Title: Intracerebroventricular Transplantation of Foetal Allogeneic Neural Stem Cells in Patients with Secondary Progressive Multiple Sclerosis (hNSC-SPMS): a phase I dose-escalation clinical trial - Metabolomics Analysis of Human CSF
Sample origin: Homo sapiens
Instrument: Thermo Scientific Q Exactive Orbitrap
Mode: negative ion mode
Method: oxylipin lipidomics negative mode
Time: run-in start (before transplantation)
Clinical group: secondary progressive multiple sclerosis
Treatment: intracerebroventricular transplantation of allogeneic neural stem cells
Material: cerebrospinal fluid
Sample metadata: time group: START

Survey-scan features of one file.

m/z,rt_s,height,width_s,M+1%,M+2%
343.0527,241,4.4e4,2,-,-
325.2383,241,3.9e4,3,-,-
311.0629,241,3.8e4,5,-,-
201.0762,241,3.1e4,2,-,-
107.0237,241,2.9e4,8,-,-
132.9222,241,2.9e4,1,-,-
151.0389,241,2.5e4,6,-,-
176.0821,241,2.4e4,24,-,-
212.1287,241,2.2e4,11,-,-
111.0550,241,2.0e4,11,-,-
100.9322,242,3.4e5,7,-,-
680.0761,242,3.2e5,2,55,38
312.4959,242,3.1e5,2,-,-
297.5819,242,2.6e5,2,-,-
381.0536,242,2.0e5,3,38,29
558.0170,242,1.8e5,3,37,-
312.5067,242,1.6e5,3,-,-
296.5093,242,1.5e5,2,-,-
159.0084,242,1.2e5,2,-,-
138.0259,242,9.9e4,3,-,-
416.0017,242,9.7e4,3,-,-
313.4946,242,8.9e4,2,-,-
282.9947,242,8.6e4,2,-,-
281.0160,242,8.2e4,2,-,-
315.6590,242,7.8e4,1,-,-
455.9853,242,5.2e4,3,-,-
456.9679,242,5.1e4,2,-,-
159.9780,242,4.7e4,57,-,-
420.9974,242,4.5e4,3,-,-
460.9698,242,4.4e4,2,-,-
474.9635,242,4.3e4,2,-,-
151.0051,242,4.2e4,2,-,-
402.9740,242,4.2e4,2,-,-
412.0068,242,4.1e4,2,-,-
454.9680,242,3.5e4,2,-,-
283.1377,242,3.5e4,3,-,-
439.1527,242,3.5e4,6,-,-
157.1222,242,3.4e4,2,-,-
594.1232,242,3.3e4,6,-,-
199.0215,242,3.2e4,2,-,-
482.9908,242,3.2e4,1,-,-
525.0410,242,3.1e4,3,-,-
433.0122,242,3.1e4,3,-,-
493.0693,242,2.9e4,3,-,-
472.9626,242,2.9e4,2,-,-
281.2491,242,2.7e4,6,-,-
175.9587,242,2.3e4,2,-,-
449.3119,242,2.2e4,5,-,-
131.0601,242,2.1e4,4,-,-
312.5015,242,2.8e5,3,-,-
296.5172,242,1.5e5,2,-,-
240.0638,242,1.4e5,13,-,-
395.0042,242,8.3e4,3,-,-
458.9681,242,7.8e4,2,-,-
403.1103,242,5.3e4,3,-,-
403.0481,242,5.3e4,2,-,-
302.0223,242,5.3e4,2,-,-
457.9689,242,4.6e4,2,-,-
361.0631,242,4.5e4,2,-,-
223.3756,242,4.0e4,3,-,-
153.0569,242,3.3e4,3,-,-
748.0642,242,2.8e4,2,-,-
163.0867,242,2.6e4,37,-,-
730.1787,242,2.3e4,13,-,-
245.9835,242,2.0e4,8,-,-
224.0312,242,2.0e5,2,-,-
413.0030,242,1.5e5,3,41,34
451.0230,242,1.1e5,2,31,-
435.2961,242,1.0e5,2,-,-
264.9832,242,6.8e4,2,-,-
287.2226,242,4.5e4,3,-,-
449.9694,242,4.0e4,3,-,-
311.2226,242,4.0e4,4,-,-
172.9570,242,3.1e4,4,-,-
283.2283,242,2.5e4,4,-,-
456.0218,242,2.4e4,4,-,-
102.9319,242,2.3e4,3,-,-
458.0008,243,1.6e5,4,-,-
201.1490,243,8.1e4,3,-,-
323.2211,243,4.7e4,5,-,-
118.9256,243,3.5e4,18,-,-
248.0796,243,3.3e4,4,-,-
507.9835,243,2.8e4,4,-,-
413.1546,243,2.3e4,3,-,-
129.9746,243,2.2e4,11,-,-
433.0296,243,3.7e4,2,-,-
373.2601,243,2.6e4,1,-,-
459.9987,243,2.5e4,2,-,-
227.1284,243,2.3e4,20,-,-
178.9782,243,2.2e4,20,-,-
595.1208,243,2.3e4,6,-,-
449.0432,244,1.5e5,2,42,-
485.0200,244,5.9e4,2,30,44
183.0768,244,2.6e4,20,-,-
259.1189,244,2.1e4,2,-,-
495.0489,244,2.7e5,2,42,25
385.0814,244,2.9e4,3,-,-
541.0370,244,2.6e4,2,-,-
174.0011,244,2.2e4,42,-,-
393.1047,244,3.9e4,3,-,-
